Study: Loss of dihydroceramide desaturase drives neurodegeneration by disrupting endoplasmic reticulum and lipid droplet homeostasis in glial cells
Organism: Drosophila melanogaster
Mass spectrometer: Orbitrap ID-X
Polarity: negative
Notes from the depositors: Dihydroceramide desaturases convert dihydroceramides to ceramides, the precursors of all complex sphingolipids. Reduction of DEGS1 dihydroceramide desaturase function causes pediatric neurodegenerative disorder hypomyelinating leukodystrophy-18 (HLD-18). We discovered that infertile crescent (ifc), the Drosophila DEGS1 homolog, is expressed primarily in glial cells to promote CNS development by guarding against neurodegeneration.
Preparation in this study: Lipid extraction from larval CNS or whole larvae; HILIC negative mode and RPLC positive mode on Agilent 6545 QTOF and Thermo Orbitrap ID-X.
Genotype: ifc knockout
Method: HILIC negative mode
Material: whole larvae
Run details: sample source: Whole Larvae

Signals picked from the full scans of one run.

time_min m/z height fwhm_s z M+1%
0.90 156.595 2.1e6 5 2 18
0.91 143.108 1.4e6 6 1 9
0.92 129.056 2.4e6 6 1 7
0.92 595.290 3.4e5 2 1 32
0.92 522.285 2.1e5 4 1 28
0.93 94.981 7.7e5 3 - -
0.93 597.306 6.0e5 4 1 22
0.93 569.274 2.5e5 5 1 31
0.93 593.274 2.3e5 6 1 37
0.93 93.010 2.1e5 10 - -
0.93 187.098 7.8e5 2 - -
0.93 129.092 3.5e5 5 1 14
0.93 171.103 2.0e5 8 - -
0.94 595.291 3.3e5 2 1 34
0.95 597.306 3.5e5 2 - -
0.95 187.098 1.3e6 3 1 8
0.95 131.071 5.3e5 2 - -
0.98 115.076 8.7e5 4 1 5
0.98 714.510 5.0e5 6 1 49
0.98 686.478 3.4e5 6 - -
0.98 712.493 2.4e5 4 1 46
0.98 740.524 2.0e5 2 1 36
1.00 115.040 7.3e5 5 1 6
1.01 688.493 2.8e5 5 - -
1.04 283.264 8.3e6 5 1 20
1.04 205.160 1.3e6 5 1 16
1.04 417.322 7.3e5 4 1 21
1.04 239.060 4.7e5 4 1 5
1.04 223.029 4.3e5 5 1 4
1.04 400.307 2.0e5 4 1 19
1.06 94.981 6.6e5 3 - -
1.07 818.557 3.3e5 4 1 51
1.08 121.029 4.5e6 3 1 0
1.08 188.035 6.6e5 1 - -
1.08 165.041 4.4e5 2 - -
1.08 790.524 3.1e5 6 1 46
1.08 792.541 2.0e5 6 1 37
1.09 121.030 5.7e6 5 1 0
1.09 144.045 1.7e6 1 - -
1.09 122.033 4.1e5 3 1 4
1.09 159.103 2.0e5 4 1 7
1.10 165.056 4.3e5 2 - -
1.11 165.041 4.8e5 3 1 4
1.11 122.033 3.0e5 3 1 5
1.11 99.009 2.3e5 2 - -
1.12 790.527 2.5e5 4 1 51
1.13 144.046 5.0e6 4 1 1
1.13 151.040 4.4e6 1 - -
1.13 188.035 3.8e6 4 1 10
1.13 145.049 4.6e5 5 1 5
1.13 99.009 2.8e5 3 - -
1.13 818.558 2.2e5 2 - -
1.14 165.056 9.4e5 4 1 9
1.15 94.981 8.0e5 2 - -
1.16 121.030 1.4e6 2 - -
1.17 151.040 2.3e7 4 1 9
1.17 93.035 4.8e5 4 1 7
1.17 92.027 3.6e5 4 1 7
1.17 136.017 2.1e5 4 1 9
1.18 87.045 2.1e5 3 - -
1.19 452.278 2.0e6 3 - -
1.19 478.294 7.5e5 4 1 21
1.19 476.279 2.3e5 4 1 21
1.19 135.945 2.0e5 10 - -
1.20 144.013 9.6e5 3 1 5
1.20 100.023 6.4e5 3 1 4
1.20 93.009 2.8e5 5 1 4
1.21 450.263 7.9e5 3 1 18
1.21 453.282 3.0e5 4 1 15
1.21 103.040 2.5e5 4 1 6
1.22 122.025 2.0e6 2 1 6
1.22 167.035 4.9e5 2 1 7
1.22 227.140 4.4e5 3 1 11
1.22 424.247 3.0e5 2 1 20
1.22 253.218 2.7e5 3 1 16
1.22 87.009 4.1e6 3 1 3
1.22 73.029 2.3e6 2 1 5
1.22 178.087 6.9e5 2 1 9
1.22 133.051 4.7e5 2 1 4
1.23 89.024 1.8e7 1 1 0
1.23 218.103 5.3e6 2 1 8
1.23 87.009 4.2e6 2 1 3
1.23 73.029 3.8e6 2 1 3
1.23 132.012 4.4e5 2 - -
1.23 393.059 3.2e5 2 1 15
1.23 199.098 2.4e5 2 1 12
1.23 277.123 2.2e5 2 1 11
1.24 73.029 2.3e6 3 1 5
1.24 128.035 9.1e5 2 - -
1.24 90.028 7.9e5 3 - -
1.25 89.024 2.3e7 1 1 0
1.25 89.024 1.8e7 2 1 0
1.25 187.042 1.0e6 2 1 5
1.26 89.024 1.7e7 2 1 0
1.26 194.082 3.2e6 16 1 10
1.26 128.035 1.2e6 3 1 5
1.26 75.009 2.3e5 3 - -
1.26 186.046 2.2e5 2 1 6
1.27 89.024 1.1e7 1 1 6
1.29 75.009 4.6e5 3 - -
1.31 94.981 6.3e5 2 - -
1.31 75.009 4.3e5 2 - -
1.34 151.040 4.6e5 7 - -
1.35 94.981 6.6e5 3 - -
1.36 75.009 6.5e5 3 1 3
1.38 75.009 6.4e5 4 - -
1.38 87.009 2.5e5 2 - -
1.38 195.086 2.0e5 5 - -
1.41 89.024 1.7e6 2 1 3
1.43 89.025 1.6e6 3 1 3
1.43 75.009 5.6e5 7 - -
1.47 87.009 4.4e5 3 - -
1.47 93.009 3.0e5 15 - -
1.50 94.981 7.5e5 3 - -
1.52 94.981 7.8e5 2 - -
1.53 87.009 7.5e5 2 - -
1.56 89.024 1.6e6 5 - -
1.56 87.009 9.4e5 2 1 4
1.56 94.981 5.7e5 2 - -
1.57 188.035 3.6e5 3 1 9
1.58 87.009 1.1e6 3 1 4
1.59 144.045 4.7e5 7 1 10
1.61 87.009 1.2e6 2 1 4
1.61 194.082 3.1e6 2 1 11
1.63 89.025 1.8e6 2 - -
1.63 93.010 5.0e5 2 - -
1.63 116.929 3.3e5 2 - -
1.63 136.943 2.4e5 4 - -
1.64 87.009 9.4e5 4 - -
1.65 89.024 2.3e6 2 - -
1.66 122.025 2.2e5 2 - -
1.68 194.082 4.6e6 4 1 9
1.68 122.025 2.6e5 4 - -
1.70 136.943 3.1e5 8 1 3
1.71 89.024 4.1e6 3 - -
1.72 93.009 6.3e5 7 1 4
1.73 478.294 4.4e5 4 1 25
1.73 116.929 4.3e5 8 - -
1.74 194.082 2.7e7 1 1 11
1.74 135.945 6.2e5 8 - -
1.74 83.025 3.0e5 7 1 6
1.74 478.296 2.6e5 4 1 42
1.74 202.079 2.1e5 2 - -
1.75 73.029 1.4e6 2 1 3
1.75 87.009 6.1e5 4 - -
1.75 227.140 5.0e5 2 1 9
1.75 129.019 4.4e5 1 1 7
1.75 191.083 3.8e5 2 - -
1.75 137.941 2.6e5 4 - -
1.75 230.059 2.3e5 2 - -
1.75 123.045 2.0e5 2 1 8
1.75 89.024 4.6e7 2 1 0
1.75 452.279 1.1e6 3 1 23
1.75 132.012 1.1e6 2 1 4
1.75 179.035 1.0e6 2 1 10
1.75 389.172 8.2e5 2 1 20
1.75 93.009 6.9e5 3 - -
1.75 450.263 4.2e5 3 1 22
1.75 192.067 4.0e5 2 1 9
1.75 166.018 3.7e5 2 - -
1.75 355.097 3.3e5 2 1 15
1.75 217.119 3.0e5 2 - -
1.75 189.004 2.8e5 2 - -
1.75 284.114 2.3e5 3 - -
1.75 213.125 2.3e5 2 - -
1.75 424.247 2.3e5 2 1 17
1.75 117.019 2.0e5 2 - -
1.76 89.024 6.0e7 2 1 0
1.76 151.040 6.3e5 3 1 8
1.77 89.024 6.5e7 2 1 0
1.77 90.028 2.3e6 4 - -
1.78 89.024 5.8e7 3 1 0
1.78 89.024 4.8e7 2 1 0
1.78 187.042 2.0e6 4 1 5
1.78 186.046 4.4e5 4 - -
1.78 103.040 2.1e5 4 - -
1.78 208.062 2.1e5 3 1 10
1.79 218.103 3.7e6 4 1 9
1.79 88.041 2.9e5 4 1 4
1.80 89.024 4.8e7 2 - -
1.81 181.051 7.7e5 3 1 8
1.85 128.035 8.1e5 2 1 8
1.87 94.981 1.0e6 2 - -
1.88 135.945 2.4e5 17 - -
1.88 155.010 2.1e5 9 1 5
1.88 94.981 1.0e6 2 - -
1.88 393.059 6.9e5 7 1 10
1.92 93.009 2.7e5 3 - -
1.93 94.981 1.0e6 5 - -
1.94 128.035 2.2e6 5 1 6
1.95 194.046 8.1e5 7 1 9
1.97 128.035 2.1e6 4 - -
1.97 89.024 2.3e6 5 - -
1.99 204.030 2.2e5 12 1 10
2.01 194.046 7.6e5 12 - -
2.01 94.981 9.2e5 5 - -
2.03 128.035 1.7e6 5 - -
2.04 111.020 2.8e5 4 1 4
2.05 89.024 1.8e6 2 - -
2.05 94.981 9.1e5 3 - -
